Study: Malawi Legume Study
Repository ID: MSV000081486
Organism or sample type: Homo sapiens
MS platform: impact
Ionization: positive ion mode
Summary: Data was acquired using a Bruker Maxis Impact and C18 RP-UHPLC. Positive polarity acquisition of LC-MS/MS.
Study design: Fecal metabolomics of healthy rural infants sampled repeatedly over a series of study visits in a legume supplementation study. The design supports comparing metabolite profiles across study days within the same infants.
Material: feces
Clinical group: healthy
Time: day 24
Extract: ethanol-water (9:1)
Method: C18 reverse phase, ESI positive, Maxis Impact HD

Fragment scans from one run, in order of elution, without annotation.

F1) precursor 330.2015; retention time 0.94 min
+++ > 30 %: 149.0595
++ 5–30 %: 217.1213,136.0651,200.9947,149.0209,307.0335,126.0617,183.1508,187.0999,165.0180,201.9924,227.0606,200.1148,313.1678

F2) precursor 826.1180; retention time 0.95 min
+++ > 30 %: 622.0294,205.0971
++ 5–30 %: 188.0703,623.0308,644.0167,477.9895,393.9736,203.0520,189.0682
+ ≤ 5 %: 206.1003,558.0195,287.9452,540.0047,245.9358

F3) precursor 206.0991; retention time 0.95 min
+++ > 30 %: 188.0701,146.0596
++ 5–30 %: 189.0737,118.0631,170.0607,144.0808
+ ≤ 5 %: 143.0735,132.0789,130.0629,142.0621

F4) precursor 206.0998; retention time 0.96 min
+++ > 30 %: 188.0704,146.0597
++ 5–30 %: 144.0817,189.0733,118.0642,159.0920,170.0617
+ ≤ 5 %: 143.0740

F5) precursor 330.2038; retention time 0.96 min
+++ > 30 %: 149.0606,217.1193
++ 5–30 %: 330.2068,183.1485,150.0482,136.0621,328.0316,124.0320,185.0499,176.0309,293.0305,183.0180,139.0766,186.0135

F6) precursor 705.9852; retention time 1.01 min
+++ > 30 %: 644.0090,705.9868
++ 5–30 %: 442.0305,645.0045,315.1396,338.0545,622.0291,305.9773,84.9087,602.0349,539.0031,553.1106,594.0597,601.9981

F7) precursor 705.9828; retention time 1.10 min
+++ > 30 %: 644.0088
++ 5–30 %: 602.0206,622.0226,644.9999,327.7974,541.0361,639.0084,605.6883,477.9984,643.9267,279.9912,361.9651,537.7535,582.0057

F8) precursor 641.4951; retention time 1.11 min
+++ > 30 %: 602.0179
++ 5–30 %: 627.9796,245.1184,602.0801,361.9506,306.9902,413.4070,540.0098,603.0168,562.0228,639.9521,206.9646,248.9099,230.9708

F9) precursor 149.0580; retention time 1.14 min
+++ > 30 %: 149.0594
++ 5–30 %: 105.0325,132.0005,130.0842,121.0299,129.9994,98.0186,104.0068,122.9518

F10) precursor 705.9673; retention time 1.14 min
+++ > 30 %: 644.0131
++ 5–30 %: 602.0218,645.0238,562.0103,270.9724,518.0027,542.0059,366.0634,622.0273,640.9939,471.8695,641.5125,370.8161,564.1794

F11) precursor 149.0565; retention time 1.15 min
+++ > 30 %: 149.0600
++ 5–30 %: 105.0330,102.0547,130.0772,135.0296,137.0444,130.9999,139.9762
+ ≤ 5 %: 88.9470

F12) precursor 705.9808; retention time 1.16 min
+++ > 30 %: 644.0109,705.9833
++ 5–30 %: 602.0175,645.0151,646.0198,455.9932,622.0128,88.1105,582.0124,271.9168,475.2101,381.4314,516.7921,555.9854

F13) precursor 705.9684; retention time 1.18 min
+++ > 30 %: 644.0132,705.9746
++ 5–30 %: 602.0233,455.9898,596.0225,508.0365,156.0570,278.8893,285.9576,639.4338,164.9900,345.8888,345.4062,366.0439

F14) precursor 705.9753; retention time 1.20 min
+++ > 30 %: 644.0108
++ 5–30 %: 602.0158,641.0124,582.0192,371.9569,644.2092,384.9904,394.7926,621.8395,475.4731,622.0050,645.0217,359.9891,591.9688

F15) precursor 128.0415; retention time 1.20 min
+++ > 30 %: 82.0647,109.0284,114.9715,128.0409,98.0606

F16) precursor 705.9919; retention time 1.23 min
+++ > 30 %: 644.0156,705.9820
++ 5–30 %: 602.0335,643.9521,645.0308,540.0123,685.9561,657.9954,519.0528,623.0446,456.5289,482.5267,616.8133,645.9541

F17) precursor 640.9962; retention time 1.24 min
+++ > 30 %: 602.0236,603.0159,200.9268,354.9578,343.2301,455.9893,245.9271,307.0001,149.0548,350.9528,535.5679
++ 5–30 %: 582.8318,440.9678,609.7572

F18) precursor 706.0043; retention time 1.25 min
+++ > 30 %: 644.0129
++ 5–30 %: 645.0154,602.0242,580.9866,353.9599,603.0223,622.0248,356.8443,348.9882,643.9519,127.0059,374.9620,169.0066,565.5127

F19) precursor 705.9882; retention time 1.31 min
+++ > 30 %: 644.0099,705.9829
++ 5–30 %: 602.0238,645.0095,582.0046,326.9815,643.9485,394.0289,329.8374,604.0383
+ ≤ 5 %: 83.0207,238.0616,704.2654,321.0084

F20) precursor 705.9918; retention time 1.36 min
+++ > 30 %: 644.0166,705.9868
++ 5–30 %: 645.0202,602.0179,582.0121,244.0465,622.0183,582.0370,528.5056,480.5470,485.2156,84.9644,602.0606,531.0422

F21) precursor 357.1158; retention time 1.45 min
+++ > 30 %: 123.0440,165.0521
++ 5–30 %: 166.0566,175.0635,224.0560,84.0711,139.0400,257.0372,260.0416,355.2584,345.8464,163.0383,175.1415,211.0029

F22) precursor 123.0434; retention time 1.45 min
+++ > 30 %: 123.0426
++ 5–30 %: 95.0447,80.0476
+ ≤ 5 %: 105.0328

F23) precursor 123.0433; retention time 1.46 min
+++ > 30 %: 123.0449
++ 5–30 %: 98.9940,80.0486,108.9596
+ ≤ 5 %: 105.0299,100.0281,104.0086

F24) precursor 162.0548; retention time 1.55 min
+++ > 30 %: 162.0524
++ 5–30 %: 134.0624,129.0210,147.0334,124.0275,115.0211,105.0304,151.0402,100.0759,140.8422,146.9579,145.0484,138.9839,150.0322

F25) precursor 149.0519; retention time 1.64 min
+++ > 30 %: 78.9952,105.0229,84.9572,130.0851

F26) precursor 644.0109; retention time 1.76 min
+++ > 30 %: 644.0112
++ 5–30 %: 602.0217,641.0061
+ ≤ 5 %: 642.0032,562.0197,641.5105,571.0562,518.0079,554.4057,329.9363,228.0474,383.1746,522.0745,424.0852

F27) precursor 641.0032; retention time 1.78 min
+++ > 30 %: 602.0218,641.0005
++ 5–30 %: 394.9501,429.1908,582.0134,539.9943,603.0128,496.7080,235.0960,397.9657,639.2974,395.2244,617.9875,639.3542

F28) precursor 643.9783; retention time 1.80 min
+++ > 30 %: 640.9995,641.5128,602.0087
++ 5–30 %: 536.8076,603.0137,538.0090,617.9880,622.0204,641.9821,303.1470,334.0507,563.0231,441.3990,432.9840

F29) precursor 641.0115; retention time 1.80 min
+++ > 30 %: 641.0055,639.3405,602.0230
++ 5–30 %: 526.2570,582.0196,274.9327,541.9987,561.9976,631.9887,157.0986,455.9922,617.2047,429.1866,446.8856

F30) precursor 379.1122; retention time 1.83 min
+++ > 30 %: 361.0829,320.0090,369.0178,87.0445,167.9386,167.0783,149.0458,346.0905,149.0629,274.1202,377.1388,305.2045,190.0592,312.0085

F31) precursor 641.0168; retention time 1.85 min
+++ > 30 %: 602.0173,639.3344,620.0151,211.1366,479.1937,270.9296,621.0568,429.1902
++ 5–30 %: 517.9973,489.8049,526.2466,468.9791,630.4826,236.0901

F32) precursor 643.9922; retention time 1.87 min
+++ > 30 %: 641.0021,641.5148
++ 5–30 %: 602.0237,582.0190,168.0668,608.6191,623.0402,131.9611,298.9892,182.0587,642.3655,243.9409,522.0061,640.4714

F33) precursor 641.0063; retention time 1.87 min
+++ > 30 %: 641.0113,639.3419,602.0280
++ 5–30 %: 526.2614,211.1457,582.0284,429.1432,351.1066,508.7531,291.0229,428.1558,473.9211,520.8542,538.0112

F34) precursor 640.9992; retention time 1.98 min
+++ > 30 %: 602.0233,582.0157
++ 5–30 %: 352.1419,540.9902,460.9783,253.9533,211.1539,637.9459,139.0827,620.0534,518.0078,555.9399,480.9969,423.4833

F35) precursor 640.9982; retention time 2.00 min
+++ > 30 %: 641.0069,602.0212
++ 5–30 %: 247.9314,455.9758,392.9752,582.0182,540.0146,230.0336,639.3352,563.0580,615.1446,393.9657,426.4705,369.1339

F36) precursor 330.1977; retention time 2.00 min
+++ > 30 %: 149.0585
++ 5–30 %: 274.1563,211.1436,285.0280,169.1333,265.2610,207.0939,303.0739,313.1808,156.0753,86.0924,167.1188,209.1382,165.0485

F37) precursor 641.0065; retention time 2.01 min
+++ > 30 %: 641.0051,602.0230
++ 5–30 %: 518.0045,562.0145,604.0262,594.4856,371.9679,622.0183,582.0106,381.7476,163.0609,638.2462,349.0030,399.0670

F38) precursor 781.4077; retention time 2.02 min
+++ > 30 %: 781.4097,187.1074
++ 5–30 %: 622.0229,367.1942,355.1872,554.3027,644.0244,407.0297,535.2960,553.2983,171.1159,188.1135,303.0485,204.0851

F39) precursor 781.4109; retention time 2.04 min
+++ > 30 %: 781.4124,355.2007
++ 5–30 %: 187.1060,367.1953,553.3058,201.1217,644.0169,622.0277,141.0981,126.0527,181.0982,366.1524,402.2048,451.2162

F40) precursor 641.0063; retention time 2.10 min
+++ > 30 %: 641.0094,602.0219
++ 5–30 %: 639.3308,597.9600,541.9965,332.9325,538.0084,601.9573,602.0753,539.9762,582.0213,459.9985,639.1835,169.0934

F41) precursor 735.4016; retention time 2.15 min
+++ > 30 %: 735.4061,371.1951
++ 5–30 %: 274.1403,266.1497,169.0923,294.1778,314.1719,372.1937,555.9861,267.1470,195.1096,113.1121,312.1548,641.4941

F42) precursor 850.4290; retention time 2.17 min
+++ > 30 %: 850.4318,486.2208,487.2155
++ 5–30 %: 294.1857,389.1721,525.3829,199.1152,169.0987,337.2289,373.1400,292.1012,141.1033,486.1649,488.2278

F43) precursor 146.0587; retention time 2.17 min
+++ > 30 %: 146.0596
++ 5–30 %: 122.0174,128.0515,104.0443,117.0632,101.9831

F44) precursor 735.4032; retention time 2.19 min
+++ > 30 %: 735.4037,371.1924
++ 5–30 %: 372.1960,365.2174,274.1407,169.0962,141.1041,199.1045,266.1863,337.2094,181.1011,126.0553,177.0842,502.9866

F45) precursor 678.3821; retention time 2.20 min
+++ > 30 %: 314.1699,678.3776,217.1189,169.0958,365.2199
++ 5–30 %: 337.2246,266.1460,440.8723,641.0149,126.0543,294.1888,428.1961,462.2675,218.1192

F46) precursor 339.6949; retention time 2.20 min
+++ > 30 %: 338.1115,217.1186,314.1716,296.1591
++ 5–30 %: 169.1185,141.1027,337.1102,169.0948,199.1200,141.0013,335.1963,166.1154,294.1795,218.1463

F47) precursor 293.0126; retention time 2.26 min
+++ > 30 %: 293.0111
++ 5–30 %: 177.0263,291.1723,274.1444,232.0480,228.0683,241.0392,151.1116,160.0372,197.0482,142.0490,212.0571,257.0665,175.1158

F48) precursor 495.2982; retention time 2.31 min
+++ > 30 %: 495.2937
++ 5–30 %: 493.2819,294.0823,466.2656,213.1211,475.1611,253.0816,223.1110,160.9958,211.0602,388.1528,414.2130,452.2680,187.0803

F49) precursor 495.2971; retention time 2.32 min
+++ > 30 %: 495.2934
++ 5–30 %: 466.2662,493.2914,225.0878
+ ≤ 5 %: 478.2632,368.2032,434.0114,356.0626,195.1176,226.0886,182.0785,170.0603,467.2661,155.1190

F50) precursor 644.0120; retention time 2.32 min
+++ > 30 %: 644.0139
++ 5–30 %: 641.0034,602.0266,641.5148
+ ≤ 5 %: 504.6031,562.0034,413.9784,641.0747,330.1580,600.3909,542.0042,620.9036,229.1058,341.3854

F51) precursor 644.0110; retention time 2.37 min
+++ > 30 %: 644.0120
++ 5–30 %: 640.9967,602.0258,641.5132,413.2528,622.0289
+ ≤ 5 %: 603.0273,168.9752,409.6641,215.1395,449.5450,457.9765,182.9803,385.1644

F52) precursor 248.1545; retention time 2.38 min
+++ > 30 %: 225.0914,248.1539
++ 5–30 %: 229.2047,226.0881,155.1207,119.0469,203.2244,230.2049,129.1392,227.1473,172.1327,174.0525,205.0151
+ ≤ 5 %: 102.0558

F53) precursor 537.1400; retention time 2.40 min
+++ > 30 %: 241.0377,223.0258,389.0888,371.0820,224.0331
++ 5–30 %: 205.0194,187.0063,390.0858,242.0452,169.1383,215.0689,488.1510,279.1019,373.0838

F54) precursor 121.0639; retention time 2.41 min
+++ > 30 %: 121.0642
++ 5–30 %: 103.0562,77.0399,93.0666,98.0181

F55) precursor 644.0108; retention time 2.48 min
+++ > 30 %: 644.0120
++ 5–30 %: 640.9993,602.0245,213.1228,582.0097,226.8635,641.5004,435.9843,535.9525,159.0347
+ ≤ 5 %: 177.0536,252.9274,125.9883,523.2900

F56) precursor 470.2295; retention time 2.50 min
+++ > 30 %: 470.2255,163.0402,220.0970
++ 5–30 %: 308.1949,309.2003,164.0418,291.1685,221.0943,135.0500,242.0401
+ ≤ 5 %: 87.0560,245.1322,165.0849,325.1408

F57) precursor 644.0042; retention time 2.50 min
+++ > 30 %: 644.0112
++ 5–30 %: 602.0172,641.0022,641.9991,331.0476,213.1254,267.0556
+ ≤ 5 %: 504.1860,327.1679,290.9317,603.0255,622.0496,641.1484,353.9617

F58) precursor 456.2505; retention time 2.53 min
+++ > 30 %: 456.2455
++ 5–30 %: 163.0406,206.1146,310.2152,223.1168,222.1122,135.0468,119.0497,294.2216,147.0425,124.0469,164.0461,242.9309,392.7071

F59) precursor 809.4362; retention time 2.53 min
+++ > 30 %: 215.1397,809.4407,199.1084
++ 5–30 %: 229.1139,367.2028,216.1417,581.3303,171.1159,595.3038,181.1007,384.2293,383.2269,596.3336,496.1563

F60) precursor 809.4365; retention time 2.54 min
+++ > 30 %: 809.4312,215.1393,367.1972
++ 5–30 %: 383.2269,622.0361,582.3226,581.3363,377.0077,461.2164,229.1189,270.1407,274.0873,329.0560,215.1068
